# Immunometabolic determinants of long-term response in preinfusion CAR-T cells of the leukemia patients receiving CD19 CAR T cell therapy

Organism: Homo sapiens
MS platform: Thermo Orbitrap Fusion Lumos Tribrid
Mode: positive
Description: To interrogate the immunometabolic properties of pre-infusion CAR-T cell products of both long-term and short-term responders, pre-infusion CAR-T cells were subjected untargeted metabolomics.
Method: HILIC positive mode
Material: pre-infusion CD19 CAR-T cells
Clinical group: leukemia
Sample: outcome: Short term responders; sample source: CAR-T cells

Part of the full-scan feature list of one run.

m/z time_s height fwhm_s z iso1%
109.0760 44 3.8e5 7 - -
204.1382 44 1.3e5 48 - -
196.9949 44 1.1e5 15 - -
161.0961 44 1.0e5 9 - -
206.1036 44 9.1e4 6 - -
223.1694 44 9.0e4 3 - -
138.0913 45 7.9e5 15 - -
270.1457 45 9.5e4 6 - -
93.0699 45 9.4e4 18 - -
316.1756 45 8.7e4 12 - -
114.0913 45 1.0e6 5 - -
123.0803 45 9.2e5 8 - -
124.0523 45 5.1e5 21 - -
364.1422 45 2.8e5 30 - -
182.0813 45 1.6e5 46 - -
242.1753 45 1.4e5 47 - -
137.0457 45 1.1e5 16 - -
266.1055 45 1.1e5 11 - -
257.1274 45 9.4e4 13 - -
282.2792 45 8.8e4 20 - -
323.1854 45 8.6e4 10 - -
74.0994 46 1.9e5 5 - -
122.1007 46 1.1e5 8 - -
200.9967 47 3.3e5 65 - -
204.1242 47 2.3e5 6 - -
654.4514 47 2.2e5 3 - -
173.0921 47 8.6e4 8 - -
140.0818 47 1.1e6 3 - -
126.1025 47 5.6e5 3 - -
492.3236 47 5.2e5 3 - -
138.1025 47 4.0e5 12 - -
419.2348 47 3.8e5 2 - -
137.0821 47 3.7e5 9 - -
548.3864 47 1.9e5 2 - -
363.1722 47 1.9e5 3 - -
192.1244 48 2.6e5 8 - -
74.0983 48 4.2e5 9 - -
122.1013 48 1.3e5 3 - -
686.5566 48 1.1e5 2 - -
613.4677 49 7.9e5 3 1 38
113.1072 49 7.6e5 2 - -
671.5207 49 1.9e5 3 - -
644.5095 49 1.5e5 4 - -
635.4497 49 1.4e5 4 - -
758.2216 49 9.8e4 3 - -
599.4519 49 1.1e6 3 1 31
638.3371 49 1.0e6 3 1 32
536.1654 49 9.3e5 8 1 44
684.2027 49 4.5e5 5 1 52
702.2137 49 3.4e5 5 1 63
694.3994 49 3.4e5 3 - -
657.5048 49 2.8e5 3 - -
680.4797 49 2.1e5 5 - -
653.4414 49 2.0e5 4 - -
602.4626 49 1.9e5 2 - -
70.0545 49 1.5e5 2 - -
299.0620 49 1.4e5 4 - -
182.1653 49 1.2e5 9 - -
388.2541 49 9.7e4 5 - -
377.1877 50 9.1e5 5 1 24
710.3942 50 8.7e5 4 1 41
517.3442 50 7.9e5 6 1 37
581.2428 50 7.1e5 4 - -
70.8113 50 5.9e5 4 - -
628.1946 50 4.1e5 3 - -
695.3582 50 3.9e5 2 - -
70.8126 50 3.1e5 3 - -
72.7032 50 2.9e5 2 - -
686.3730 50 2.6e5 4 - -
537.3130 50 2.5e5 5 - -
528.4174 50 2.2e5 4 - -
70.9228 50 1.8e5 2 - -
445.1202 50 1.8e5 4 - -
566.4183 50 1.8e5 2 - -
469.3448 50 1.5e5 4 - -
315.1722 50 1.3e5 2 - -
665.4605 50 1.1e5 2 - -
548.3010 51 7.4e5 4 1 40
171.1379 51 6.8e5 4 - -
371.1013 51 6.7e5 4 1 34
355.0700 51 4.9e5 4 1 32
453.2192 51 3.7e5 3 - -
549.3917 51 2.6e5 6 - -
223.0637 51 2.5e5 5 - -
425.3785 51 1.8e5 4 - -
263.1279 51 1.7e5 3 - -
589.3277 51 1.7e5 2 - -
214.2530 51 9.2e4 5 - -
464.2924 51 9.9e5 3 1 21
622.2482 51 8.1e5 3 1 33
149.0233 51 5.8e5 4 - -
402.2851 51 4.2e5 3 - -
405.2190 51 3.5e5 2 - -
408.2297 51 3.2e5 2 - -
449.2566 51 2.7e5 3 - -
519.4537 51 2.3e5 5 - -
554.1761 51 2.0e5 4 - -
143.1179 51 1.8e5 44 - -
508.3999 51 1.4e5 3 - -
301.2012 51 1.4e5 3 - -
101.0708 52 1.1e6 3 - -
722.5513 52 1.0e6 3 2 108
751.5724 52 9.2e5 3 2 85
541.3736 52 8.3e5 3 - -
311.1644 52 8.1e5 2 - -
122.0713 52 7.9e5 3 - -
430.2834 52 7.4e5 4 1 19
780.5924 52 6.5e5 2 2 92
555.3891 52 5.9e5 3 - -
581.3656 52 5.2e5 2 1 43
101.0345 52 4.9e5 4 - -
115.0501 52 4.2e5 3 - -
136.0868 52 3.9e5 5 - -
531.4078 52 3.9e5 4 - -
385.3473 52 3.8e5 6 - -
161.0821 52 3.5e5 3 - -
660.3956 52 3.4e5 2 - -
383.3313 52 3.1e5 11 - -
328.2564 52 2.5e5 4 - -
604.4429 52 2.4e5 3 - -
674.4625 52 2.4e5 3 - -
607.3910 52 2.3e5 5 - -
120.0557 52 2.1e5 3 - -
700.3743 52 2.0e5 2 - -
190.1088 52 1.8e5 4 - -
629.3524 52 1.7e5 3 - -
423.3625 52 1.0e5 3 - -
267.1721 52 1.1e6 3 - -
548.4267 52 1.0e6 3 2 77
519.4055 52 9.0e5 3 2 52
473.3110 52 7.2e5 3 - -
457.3039 52 5.4e5 2 - -
490.3848 52 5.2e5 2 - -
487.3263 52 5.0e5 3 - -
558.1231 52 4.9e5 3 - -
617.4370 52 4.8e5 3 - -
112.0868 52 4.8e5 6 - -
683.3467 52 4.3e5 7 1 50
413.2303 52 4.0e5 5 - -
416.2673 52 3.3e5 6 - -
525.1803 52 2.8e5 4 - -
567.3503 52 2.6e5 2 - -
615.3373 52 2.4e5 5 - -
153.1135 52 2.2e5 4 - -
176.0932 52 1.5e5 3 - -
115.0753 53 5.7e5 5 - -
126.1025 53 3.8e5 6 - -
603.4219 53 3.3e5 2 - -
145.0972 53 2.9e5 5 - -
488.3255 53 2.8e5 6 - -
125.0709 53 8.3e5 2 - -
362.2902 53 7.9e5 4 - -
112.0505 53 6.9e5 5 - -
202.1085 53 6.9e5 5 - -
273.2061 53 5.0e5 3 - -
149.0822 53 4.7e5 8 - -
369.1827 53 4.6e5 3 - -
201.1122 53 4.4e5 10 - -
314.1290 53 4.4e5 3 - -
76.0393 53 4.3e5 4 - -
121.0638 53 3.7e5 6 - -
107.0603 53 3.6e5 7 - -
255.1955 53 3.6e5 3 - -
86.0838 53 3.5e5 4 - -
86.0793 53 3.5e5 4 - -
72.0443 53 3.1e5 2 - -
386.2090 53 2.5e5 4 - -
413.1763 53 1.9e5 3 - -
303.2321 53 1.8e5 3 - -
243.1347 53 1.6e5 3 - -
140.1069 54 9.3e5 5 - -
198.1852 54 7.2e5 5 - -
750.4627 54 6.9e5 3 1 37
364.3422 54 5.4e5 4 - -
347.3156 54 4.1e5 5 - -
376.2596 54 3.0e5 3 - -
178.2824 55 1.1e6 6 - -
269.1649 55 1.1e6 5 1 17
173.1324 55 8.6e5 3 - -
391.3418 55 8.3e5 3 - -
208.1696 55 8.1e5 5 - -
191.1431 55 7.7e5 4 - -
310.3107 55 7.4e5 3 - -
247.0746 55 7.1e5 6 - -
168.9775 55 5.6e5 3 - -
289.1448 55 5.3e5 6 - -
410.3743 55 5.1e5 3 - -
422.3843 55 4.9e5 3 - -
627.9657 55 4.8e5 2 - -
321.3153 55 4.0e5 5 - -
163.1481 55 4.0e5 6 - -
177.1135 55 4.0e5 4 - -
181.1588 55 3.4e5 2 - -
390.2122 55 3.1e5 3 - -
155.1067 55 2.4e5 4 - -
509.3240 55 2.4e5 3 - -
279.1593 55 2.4e5 6 - -
405.3574 55 2.4e5 3 - -
141.0910 55 2.3e5 5 - -
269.1741 55 2.1e5 5 - -
201.0695 55 2.0e5 6 - -
159.1165 55 1.4e5 6 - -
550.3587 55 1.0e6 3 - -
401.3414 55 9.3e5 3 1 25
569.9239 55 6.4e5 2 - -
515.3215 55 6.3e5 3 - -
598.9447 55 5.0e5 2 - -
282.2791 55 4.9e5 4 - -
540.9025 55 4.5e5 3 2 89
414.3217 55 4.1e5 3 - -
307.2997 55 4.1e5 3 - -
212.2009 55 3.5e5 6 - -
225.1486 55 3.0e5 4 - -
425.4105 55 2.7e5 2 - -
706.4532 55 2.1e5 3 - -
491.3740 56 1.1e6 2 2 52
332.2796 56 9.8e5 3 - -
460.2935 56 8.0e5 5 - -
435.3677 56 6.2e5 2 - -
466.4101 56 6.1e5 4 - -
274.0839 56 4.8e5 3 - -
528.2749 56 3.8e5 5 - -
518.4932 56 3.6e5 3 - -
552.4833 56 3.4e5 2 - -
149.1325 56 2.8e5 6 - -
299.1140 56 2.8e5 4 - -
400.3060 56 2.3e5 3 - -
359.3157 56 9.3e5 3 - -
214.1106 56 8.4e5 5 - -
458.3477 56 7.8e5 3 - -
277.2373 56 7.8e5 3 - -
212.1057 56 7.5e5 5 - -
257.0574 56 6.5e5 3 - -
294.2640 56 5.9e5 3 - -
376.3421 56 4.5e5 3 - -
307.2636 56 3.9e5 3 - -
259.1693 56 3.0e5 6 - -
255.1494 56 2.9e5 4 - -
242.2115 57 1.1e6 3 - -
135.1167 57 1.1e6 6 - -
504.3201 57 1.1e6 3 - -
364.1440 57 9.2e5 5 - -
510.4362 57 6.9e5 3 1 38
109.1011 57 6.3e5 9 - -
348.3108 57 6.3e5 3 - -
519.3163 57 5.9e5 3 - -
500.2435 57 5.3e5 6 - -
326.3055 57 5.1e5 4 - -
628.1839 57 4.8e5 3 - -
417.3364 57 4.0e5 6 - -
298.2740 57 3.9e5 3 - -
193.1588 57 3.5e5 8 - -
524.4515 57 3.2e5 3 - -
271.1548 57 3.0e5 9 - -
481.2487 57 3.0e5 2 - -
462.3528 57 2.4e5 2 - -
131.0855 57 2.1e5 7 - -
210.1852 57 2.1e5 3 - -
487.2901 57 9.0e5 3 - -
299.2582 57 8.4e5 3 - -
562.3621 57 8.1e5 3 - -
253.2526 57 8.0e5 2 - -
708.4158 57 7.8e5 3 - -
334.3105 57 6.5e5 6 - -
379.2058 57 6.5e5 3 - -
151.0969 57 6.2e5 9 - -
279.2319 57 5.3e5 5 - -
281.2476 57 5.1e5 3 - -
297.2426 57 4.6e5 4 - -
283.1667 57 3.2e5 2 - -
399.3255 57 2.5e5 4 - -
273.0873 57 2.5e5 2 - -
177.1275 57 2.3e5 5 - -
319.2115 58 1.1e6 3 - -
301.2011 58 9.9e5 3 - -
505.3009 58 9.5e5 4 - -
95.0854 58 8.2e5 9 - -
366.3002 58 8.1e5 6 1 23
451.3628 58 7.1e5 3 - -
361.1953 58 5.5e5 3 - -
263.2369 58 3.4e5 4 - -
253.2162 58 3.4e5 4 - -
241.1335 58 2.7e5 3 - -
101.0709 59 1.0e6 2 - -
348.2897 59 8.8e5 5 - -
227.0928 59 6.9e5 5 - -
554.4624 59 6.5e5 5 - -
437.3471 59 5.9e5 2 - -
255.1238 59 5.7e5 4 - -
115.0542 59 3.9e5 5 - -
488.3582 59 3.6e5 2 - -
166.0862 59 2.2e5 3 - -
80.0494 59 8.0e5 61 - -
333.2794 59 4.6e5 6 - -
446.2537 59 4.3e5 3 - -
117.0698 59 3.8e5 4 - -
103.8020 59 3.4e5 2 - -
147.1168 59 2.8e5 6 - -
133.1011 59 2.5e5 10 - -
197.1172 59 2.0e5 10 - -
251.1641 59 1.9e5 8 - -
460.2693 60 9.6e5 3 - -
369.2635 60 8.7e5 2 - -
598.4889 60 7.9e5 3 - -
280.2636 60 7.4e5 2 - -
103.0542 60 6.3e5 3 - -
133.0647 60 5.3e5 3 - -
111.0440 60 4.6e5 5 - -
509.4053 60 3.7e5 3 - -
165.0909 60 3.3e5 9 - -
93.0698 60 2.5e5 7 - -
215.1278 60 8.9e5 6 - -
214.1801 60 8.5e5 7 - -
103.0753 60 8.2e5 3 - -
299.2695 60 6.6e5 2 - -
445.2329 60 6.2e5 2 - -
295.2270 60 5.9e5 3 - -
409.3164 60 5.6e5 2 - -
500.3792 60 5.6e5 2 - -
121.1012 60 5.0e5 9 - -
211.1693 60 4.6e5 3 - -
269.1390 60 4.4e5 7 - -
111.0804 60 4.3e5 9 - -
101.0597 60 4.1e5 10 - -
175.1481 60 3.8e5 7 - -
179.1067 60 3.4e5 9 - -
167.1066 60 2.9e5 11 - -
181.1224 60 2.8e5 10 - -
337.2739 61 1.1e6 2 - -
171.1491 61 1.1e6 3 - -
389.3050 61 1.0e6 2 - -
363.2896 61 1.0e6 2 - -
97.0647 61 9.3e5 9 - -
445.2465 61 8.4e5 2 - -
386.3266 61 7.9e5 4 - -
297.1336 61 7.2e5 3 - -
371.2792 61 7.2e5 3 - -
251.1851 61 5.5e5 2 - -
137.0960 61 5.2e5 8 - -
81.0698 61 5.1e5 10 - -
267.1804 61 4.5e5 3 - -
169.0858 61 4.4e5 9 - -
139.0752 61 4.2e5 6 - -
183.1017 61 3.8e5 10 - -
227.1276 61 3.8e5 2 - -
153.0910 61 3.4e5 9 - -
290.1596 61 3.3e5 4 - -
193.1223 61 3.1e5 6 - -
267.1592 61 2.4e5 9 - -
716.5549 61 7.7e5 3 - -
212.1645 61 5.9e5 5 - -
291.1806 61 4.6e5 2 - -
336.2017 61 4.2e5 8 - -
230.1752 61 3.1e5 5 - -
774.5433 62 1.0e6 2 1 41
794.5675 62 9.8e5 3 1 52
84.5107 62 9.0e5 2 - -
86.9517 62 8.8e5 2 - -
749.5337 62 8.6e5 5 - -
87.3996 62 7.9e5 2 - -
84.6205 62 7.6e5 2 - -
90.0663 62 6.9e5 2 - -
764.5226 62 6.6e5 3 - -
84.2851 62 6.5e5 2 - -
89.8423 62 6.4e5 2 - -
778.5743 62 6.2e5 2 - -
712.5281 62 6.1e5 2 - -
742.5751 62 5.5e5 2 - -
87.1757 62 5.4e5 2 - -
790.5372 62 5.4e5 4 - -
772.6190 62 5.1e5 3 - -
599.3803 62 4.1e5 2 - -
740.5586 62 4.0e5 2 - -
87.4014 62 4.0e5 3 - -
84.6222 62 4.0e5 2 - -
738.5426 62 3.9e5 3 - -
86.9534 62 3.9e5 2 - -
98.9841 62 3.7e5 2 - -
603.5342 62 3.6e5 5 - -
550.6285 62 3.4e5 3 - -
89.9539 62 3.4e5 3 - -
90.1779 62 3.2e5 2 - -
87.1774 62 3.2e5 2 - -
87.0633 62 3.0e5 2 - -
673.4246 62 3.0e5 4 - -
627.5340 62 2.9e5 7 - -
87.5113 62 2.8e5 2 - -
92.0368 62 2.7e5 6 - -
630.2326 62 2.6e5 2 - -
765.5613 62 2.2e5 3 - -
744.5529 63 1.1e6 3 1 51
718.5743 63 1.1e6 3 1 46
754.5380 63 7.8e5 2 - -
798.5986 63 7.1e5 3 - -
720.5530 63 7.0e5 3 - -
740.5221 63 6.8e5 5 - -
489.3145 63 6.4e5 2 - -
555.3534 63 6.1e5 3 - -
718.5357 63 6.1e5 5 - -
445.2884 63 5.6e5 3 2 43
